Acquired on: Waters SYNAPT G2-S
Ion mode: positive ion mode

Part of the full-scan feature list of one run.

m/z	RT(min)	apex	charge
212.934	9.39	1.2e2	-
259.872	9.39	9.7e1	-
144.958	9.39	7.7e1	-
136.953	9.41	1.6e2	-
265.130	9.41	1.3e2	-
164.969	9.41	1.1e2	-
336.881	9.41	1.0e2	-
319.084	9.41	9.4e1	-
172.975	9.41	9.1e1	-
158.154	9.41	8.5e1	-
180.888	9.43	1.4e2	-
132.980	9.43	1.4e2	-
100.932	9.43	9.9e1	-
156.891	9.43	9.6e1	-
203.901	9.43	8.9e1	-
192.911	9.45	1.4e2	-
203.018	9.45	1.3e2	-
184.957	9.47	2.1e2	-
192.941	9.47	1.9e2	-
256.898	9.47	1.4e2	-
270.916	9.47	1.4e2	-
190.942	9.47	1.3e2	-
184.993	9.47	1.2e2	-
264.909	9.47	1.2e2	-
189.987	9.47	1.1e2	-
184.939	9.47	1.0e2	-
188.973	9.48	2.3e2	-
258.886	9.48	1.4e2	-
116.932	9.48	1.4e2	-
172.942	9.48	1.3e2	-
229.861	9.48	9.1e1	-
282.885	9.48	8.1e1	-
262.892	9.50	8.8e1	-
171.100	9.52	2.3e2	-
203.142	9.52	1.8e2	-
235.168	9.52	1.8e2	-
117.069	9.52	1.6e2	-
133.101	9.52	1.6e2	-
300.062	9.52	1.5e2	-
273.257	9.52	1.4e2	-
190.986	9.54	1.4e2	-
300.872	9.54	1.2e2	-
224.927	9.55	2.3e2	-
284.894	9.55	2.1e2	-
194.941	9.55	1.4e2	-
164.916	9.55	1.3e2	-
172.953	9.55	1.3e2	-
274.893	9.55	1.1e2	-
208.914	9.55	9.6e1	-
183.912	9.55	9.5e1	-
198.921	9.58	2.1e2	-
213.887	9.58	1.9e2	-
200.971	9.58	1.9e2	-
155.155	9.58	1.5e2	-
158.976	9.58	1.4e2	-
180.908	9.58	1.3e2	-
286.890	9.58	1.2e2	-
254.890	9.58	1.1e2	-
139.962	9.58	1.1e2	-
211.918	9.58	1.0e2	-
282.880	9.58	9.8e1	-
122.973	9.58	9.1e1	-
205.158	9.60	1.6e2	-
145.101	9.60	1.3e2	-
221.115	9.60	9.4e1	-
135.044	9.60	8.0e1	-
176.981	9.61	1.7e2	-
160.120	9.61	1.2e2	-
144.958	9.61	1.2e2	-
276.899	9.61	1.2e2	-
154.931	9.63	1.7e2	-
226.873	9.63	1.3e2	-
176.984	9.63	1.3e2	-
318.050	9.63	1.2e2	-
162.878	9.63	1.0e2	-
179.912	9.63	9.3e1	-
212.964	9.65	1.9e2	-
203.004	9.65	1.4e2	-
262.863	9.65	1.2e2	-
176.947	9.65	1.0e2	-
244.866	9.67	1.5e2	-
166.930	9.67	1.5e2	-
254.864	9.67	1.5e2	-
209.940	9.67	1.4e2	-
217.870	9.67	1.3e2	-
240.887	9.67	1.3e2	-
190.965	9.67	1.2e2	-
142.984	9.67	1.1e2	-
141.071	9.67	9.4e1	-
188.925	9.68	2.0e2	-
208.957	9.68	1.6e2	-
157.083	9.68	1.0e2	-
220.060	9.68	8.8e1	-
293.108	9.70	2.3e2	-
150.027	9.70	2.0e2	-
225.043	9.70	1.9e2	-
186.185	9.70	1.3e2	-
230.958	9.73	1.6e2	-
270.917	9.73	1.6e2	-
111.024	9.73	1.5e2	-
184.992	9.73	1.3e2	-
266.911	9.73	1.3e2	-
176.971	9.73	1.1e2	-
206.887	9.73	8.0e1	-
270.887	9.74	1.5e2	-
154.983	9.74	1.3e2	-
120.024	9.74	1.2e2	-
265.132	9.74	1.1e2	-
248.863	9.74	1.0e2	-
184.957	9.76	1.4e2	-
273.881	9.76	1.2e2	-
218.938	9.76	1.1e2	-
192.925	9.76	1.1e2	-
100.932	9.76	9.1e1	-
131.930	9.76	8.3e1	-
185.938	9.76	7.8e1	-
220.112	9.78	1.9e2	-
203.904	9.78	1.8e2	-
116.964	9.78	1.8e2	-
235.170	9.78	1.6e2	-
145.101	9.79	1.8e2	-
300.296	9.79	1.5e2	-
180.888	9.79	1.1e2	-
276.907	9.81	2.1e2	-
180.974	9.81	1.6e2	-
169.924	9.81	1.6e2	-
220.906	9.81	1.5e2	-
423.133	9.81	1.2e2	-
285.875	9.81	1.1e2	-
250.962	9.81	1.0e2	-
180.911	9.81	9.9e1	-
153.951	9.81	7.9e1	-
157.974	9.81	7.4e1	-
224.925	9.83	2.3e2	-
236.877	9.83	1.7e2	-
146.905	9.83	1.6e2	-
240.891	9.83	1.0e2	-
156.077	9.83	9.3e1	-
304.902	9.83	8.2e1	-
259.892	9.83	7.5e1	-
195.119	9.85	1.4e2	-
232.888	9.85	1.2e2	-
430.242	9.85	1.2e2	-
195.915	9.85	1.1e2	-
212.939	9.85	8.9e1	-
102.970	9.85	7.8e1	-
163.111	9.87	1.5e2	-
255.211	9.87	1.5e2	-
114.969	9.87	1.2e2	-
114.948	9.89	1.5e2	-
155.154	9.89	1.4e2	-
130.032	9.89	1.3e2	-
329.862	9.89	1.2e2	-
221.154	9.89	1.2e2	-
214.919	9.91	1.9e2	-
190.945	9.91	1.8e2	-
144.997	9.91	1.7e2	-
203.052	9.91	1.6e2	-
212.965	9.91	1.6e2	-
202.873	9.91	1.5e2	-
274.897	9.91	1.5e2	-
256.899	9.91	1.2e2	-
182.978	9.91	1.0e2	-
245.078	9.91	7.9e1	-
200.975	9.92	1.6e2	-
269.920	9.92	1.5e2	-
274.877	9.92	1.5e2	-
229.893	9.92	1.5e2	-
226.893	9.92	1.1e2	-
579.159	9.92	9.6e1	-
178.949	9.92	9.0e1	-
134.921	9.92	8.1e1	-
212.921	9.94	1.2e2	-
286.892	9.94	1.2e2	-
203.906	9.94	1.2e2	-
256.892	9.94	1.0e2	-
187.934	9.94	8.4e1	-
318.792	9.94	8.2e1	-
205.159	9.98	1.9e2	-
117.070	9.98	1.3e2	-
258.883	9.98	1.1e2	-
192.980	9.99	1.2e2	-
228.945	9.99	1.2e2	-
183.194	9.99	8.1e1	-
295.847	9.99	8.0e1	-
254.867	10.02	2.2e2	-
209.928	10.02	1.8e2	-
241.884	10.02	1.6e2	-
191.917	10.02	1.5e2	-
152.904	10.02	1.4e2	-
111.023	10.02	1.2e2	-
244.867	10.02	1.2e2	-
215.931	10.02	1.2e2	-
224.916	10.02	1.2e2	-
131.930	10.02	9.8e1	-
172.169	10.02	8.1e1	-
314.853	10.04	1.7e2	-
226.875	10.04	1.4e2	-
189.945	10.04	1.4e2	-
154.983	10.04	1.2e2	-
152.930	10.04	1.1e2	-
207.032	10.05	1.8e2	-
300.061	10.05	1.7e2	-
279.157	10.05	1.2e2	-
257.878	10.07	2.1e2	-
282.221	10.07	1.9e2	-
183.913	10.09	1.5e2	-
152.915	10.09	9.7e1	-
230.958	10.09	8.9e1	-
278.834	10.11	2.4e2	-
198.919	10.11	2.1e2	-
212.919	10.11	1.7e2	-
220.060	10.11	1.6e2	-
156.890	10.11	1.6e2	-
174.933	10.11	1.5e2	-
160.916	10.11	1.5e2	-
176.982	10.11	1.4e2	-
139.988	10.11	1.4e2	-
262.894	10.11	1.3e2	-
263.875	10.11	1.3e2	-
272.931	10.11	9.8e1	-
284.895	10.12	1.8e2	-
213.933	10.12	1.3e2	-
304.903	10.12	1.3e2	-
459.816	10.12	9.3e1	-
217.940	10.12	8.9e1	-
135.043	10.12	7.4e1	-
218.938	10.14	1.2e2	-
210.951	10.14	1.2e2	-
169.088	10.14	9.6e1	-
160.970	10.14	8.5e1	-
430.243	10.14	7.8e1	-
134.974	10.17	2.0e2	-
252.144	10.17	1.3e2	-
191.085	10.17	1.2e2	-
136.990	10.17	1.1e2	-
275.877	10.17	1.0e2	-
290.855	10.17	9.7e1	-
156.077	10.17	9.4e1	-
127.979	10.17	8.7e1	-
150.969	10.18	1.8e2	-
166.946	10.18	1.6e2	-
202.873	10.18	1.5e2	-
240.887	10.18	1.4e2	-
157.083	10.18	1.2e2	-
318.864	10.18	1.1e2	-
100.957	10.18	1.1e2	-
167.928	10.18	1.1e2	-
185.894	10.18	1.0e2	-
166.929	10.18	9.6e1	-
280.872	10.20	2.2e2	-
188.973	10.20	1.9e2	-
177.913	10.20	1.7e2	-
190.943	10.20	1.6e2	-
144.958	10.20	1.5e2	-
100.932	10.20	1.3e2	-
318.872	10.20	1.3e2	-
210.972	10.20	1.3e2	-
309.204	10.20	1.2e2	-
270.918	10.20	1.2e2	-
172.994	10.20	1.1e2	-
211.917	10.20	1.0e2	-
172.943	10.20	8.7e1	-
208.883	10.22	2.2e2	-
237.011	10.22	1.8e2	-
274.881	10.22	1.5e2	-
195.934	10.22	1.4e2	-
226.925	10.22	1.4e2	-
250.963	10.22	1.3e2	-
198.907	10.22	1.2e2	-
116.932	10.22	1.2e2	-
228.946	10.22	1.2e2	-
273.882	10.22	1.2e2	-
276.895	10.22	1.0e2	-
319.084	10.22	9.5e1	-
298.877	10.22	9.4e1	-
184.939	10.23	1.0e2	-
292.867	10.23	9.1e1	-
172.152	10.25	2.0e2	-
235.168	10.25	2.0e2	-
145.102	10.25	1.6e2	-
150.026	10.25	1.5e2	-
203.143	10.25	1.5e2	-
186.186	10.25	1.0e2	-
175.131	10.25	1.0e2	-
131.961	10.25	7.5e1	-
102.970	10.27	1.3e2	-
194.940	10.27	1.3e2	-
135.956	10.27	1.2e2	-
246.886	10.27	1.2e2	-
216.922	10.27	1.2e2	-
174.951	10.29	2.1e2	-
172.987	10.29	1.8e2	-
201.867	10.29	1.4e2	-
229.891	10.29	1.3e2	-
247.864	10.29	1.1e2	-
185.005	10.29	1.1e2	-
266.910	10.29	1.0e2	-
195.001	10.29	7.9e1	-
184.930	10.31	1.9e2	-
258.890	10.31	1.6e2	-
277.077	10.31	1.4e2	-
164.930	10.31	1.2e2	-
274.879	10.31	1.2e2	-
208.957	10.31	1.1e2	-
205.931	10.31	9.3e1	-
298.844	10.31	7.9e1	-
163.112	10.33	1.4e2	-
153.066	10.33	8.6e1	-
190.873	10.35	1.8e2	-
213.160	10.35	1.7e2	-
116.964	10.35	1.4e2	-
228.875	10.35	1.3e2	-
212.946	10.35	1.2e2	-
320.860	10.35	1.2e2	-
365.106	10.36	1.9e2	-
117.946	10.36	1.6e2	-
179.911	10.36	1.6e2	-
159.946	10.36	1.5e2	-
282.882	10.36	1.4e2	-
318.867	10.36	1.3e2	-
132.904	10.36	1.1e2	-
308.898	10.36	1.1e2	-
334.836	10.36	1.0e2	-
379.018	10.36	1.0e2	-
156.077	10.36	9.6e1	-
149.953	10.36	7.4e1	-
200.981	10.38	2.1e2	-
102.948	10.38	1.8e2	-
201.865	10.38	1.6e2	-
130.981	10.38	1.6e2	-
142.984	10.38	1.5e2	-
202.873	10.38	1.5e2	-
190.994	10.38	1.5e2	-
172.953	10.38	1.4e2	-
216.872	10.38	1.0e2	-
167.928	10.38	1.0e2	-
290.850	10.38	1.0e2	-
184.992	10.38	9.3e1	-
104.964	10.40	2.3e2	-
248.863	10.40	1.9e2	-
190.964	10.40	1.5e2	-
180.888	10.40	1.4e2	-
180.975	10.40	1.4e2	-
116.932	10.40	1.3e2	-
295.849	10.40	1.3e2	-
217.871	10.40	1.2e2	-
148.963	10.40	9.1e1	-
193.907	10.42	1.3e2	-
154.981	10.42	1.0e2	-
203.017	10.42	9.7e1	-
235.169	10.43	1.6e2	-
160.973	10.43	1.5e2	-
277.077	10.43	1.2e2	-
272.867	10.43	8.7e1	-
220.906	10.46	1.9e2	-
186.966	10.46	1.8e2	-
190.996	10.46	1.6e2	-
258.864	10.46	1.4e2	-
270.918	10.46	1.2e2	-
186.902	10.46	1.0e2	-
224.926	10.48	2.1e2	-
208.913	10.48	1.8e2	-
150.969	10.48	1.7e2	-
318.051	10.48	1.5e2	-
155.154	10.48	1.3e2	-
217.862	10.48	1.2e2	-
190.988	10.48	1.0e2	-
218.940	10.48	9.4e1	-
141.935	10.49	1.9e2	-
193.130	10.49	1.7e2	-
162.878	10.49	1.3e2	-
290.888	10.49	1.3e2	-
175.131	10.51	1.1e2	-
159.946	10.53	1.7e2	-
173.132	10.53	1.6e2	-
176.983	10.53	1.4e2	-
212.953	10.53	1.1e2	-
265.872	10.53	1.1e2	-
188.972	10.55	1.8e2	-
274.878	10.55	1.6e2	-
185.894	10.55	1.3e2	-
114.091	10.55	9.5e1	-
200.980	10.56	2.0e2	-
259.871	10.56	1.8e2	-
180.948	10.56	1.7e2	-
216.941	10.56	9.6e1	-
210.947	10.56	9.5e1	-
172.862	10.58	2.2e2	-
254.858	10.58	2.0e2	-
229.893	10.58	1.3e2	-
256.264	10.61	1.8e2	-
188.128	10.61	9.5e1	-
241.885	10.62	2.1e2	-
142.961	10.62	1.8e2	-
275.888	10.62	1.7e2	-
146.905	10.62	1.4e2	-
300.871	10.62	9.4e1	-
164.931	10.62	8.3e1	-
314.855	10.64	1.9e2	-
